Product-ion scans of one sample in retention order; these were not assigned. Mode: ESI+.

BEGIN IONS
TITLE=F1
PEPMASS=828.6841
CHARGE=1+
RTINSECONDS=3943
183.966 100
184.799 2
564.578 1
629.693 3
645.743 1
687.719 36
768.608 1
769.669 2
810.072 1
810.940 4
811.731 2
END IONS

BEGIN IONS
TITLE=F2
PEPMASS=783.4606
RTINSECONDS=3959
340.111 17
341.058 6
342.108 16
389.459 46
391.467 30
407.471 100
408.498 84
409.475 70
599.641 15
600.678 11
658.779 8
723.629 87
724.684 39
739.712 15
740.717 10
764.207 6
765.534 45
766.489 50
END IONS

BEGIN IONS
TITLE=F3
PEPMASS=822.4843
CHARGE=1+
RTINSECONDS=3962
117.042 1
125.000 2
146.982 14
184.073 100
235.954 1
321.864 1
335.329 1
490.891 1
569.602 1
610.657 1
617.592 4
637.596 1
639.562 2
698.639 3
719.420 1
763.561 14
END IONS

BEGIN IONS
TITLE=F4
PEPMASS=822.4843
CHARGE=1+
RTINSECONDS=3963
183.958 21
440.229 5
440.950 3
451.698 2
462.466 3
507.666 1
639.682 6
642.899 2
681.720 3
698.746 5
699.678 2
724.638 3
763.711 100
764.712 2
779.752 4
804.757 11
805.720 4
813.548 3
END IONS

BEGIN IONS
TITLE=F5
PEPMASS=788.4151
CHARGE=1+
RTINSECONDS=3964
183.991 69
392.311 5
393.341 7
449.406 7
603.597 4
647.684 100
769.737 5
770.739 6
END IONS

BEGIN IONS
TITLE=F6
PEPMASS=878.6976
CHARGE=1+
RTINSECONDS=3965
183.968 100
592.574 3
602.636 1
603.626 2
604.674 4
695.749 2
737.750 16
796.788 4
817.862 1
818.776 5
819.711 19
835.657 8
859.870 3
860.799 3
861.780 2
END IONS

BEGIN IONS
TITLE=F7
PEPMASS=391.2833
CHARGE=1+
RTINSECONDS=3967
71.021 13
113.077 33
148.979 100
166.976 20
260.053 2
261.144 16
279.147 93
294.353 6
317.271 1
333.280 1
349.228 1
355.283 3
373.354 11
374.333 3
END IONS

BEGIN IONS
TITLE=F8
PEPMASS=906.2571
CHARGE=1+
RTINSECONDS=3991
147.065 5
149.045 16
184.073 100
185.077 12
207.032 5
221.084 25
225.043 12
239.094 7
266.999 5
281.051 18
285.009 9
299.061 11
341.017 30
355.069 36
359.028 21
400.984 7
415.036 7
429.088 13
END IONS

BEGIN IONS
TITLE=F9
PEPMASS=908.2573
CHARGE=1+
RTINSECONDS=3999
124.999 6
149.045 15
184.073 100
185.077 14
186.078 6
221.084 23
225.043 16
281.052 13
285.011 8
299.062 7
341.016 19
342.017 8
343.015 8
355.070 22
356.072 9
357.066 12
359.029 12
361.030 6
END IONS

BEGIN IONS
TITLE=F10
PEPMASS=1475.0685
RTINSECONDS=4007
576.696 17
853.541 49
854.564 38
855.677 11
871.599 63
872.607 68
873.627 23
874.595 18
875.607 14
876.606 10
879.526 10
880.553 10
881.615 34
882.640 45
897.645 25
898.654 19
899.688 65
900.607 100
END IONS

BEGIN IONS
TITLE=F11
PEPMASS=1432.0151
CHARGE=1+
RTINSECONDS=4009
575.650 26
603.745 24
811.535 17
836.803 17
838.716 19
853.556 58
854.868 20
908.223 29
1091.656 27
1136.959 17
1240.145 26
1299.197 18
1343.300 24
1346.375 32
1358.239 18
1387.613 25
1414.424 35
1432.020 100
END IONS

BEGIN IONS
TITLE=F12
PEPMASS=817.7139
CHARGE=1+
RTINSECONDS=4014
183.980 100
184.942 3
463.290 1
676.756 2
693.728 2
757.610 1
799.738 13
800.750 1
END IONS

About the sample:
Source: Homo sapiens
Mass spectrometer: LTQ Orbitrap Velos
Sample: method: lipidomics, positive mode; treatment: icMERS-CoV infection; material: Calu-3 2B4 cells; time: 7 hours
Dataset: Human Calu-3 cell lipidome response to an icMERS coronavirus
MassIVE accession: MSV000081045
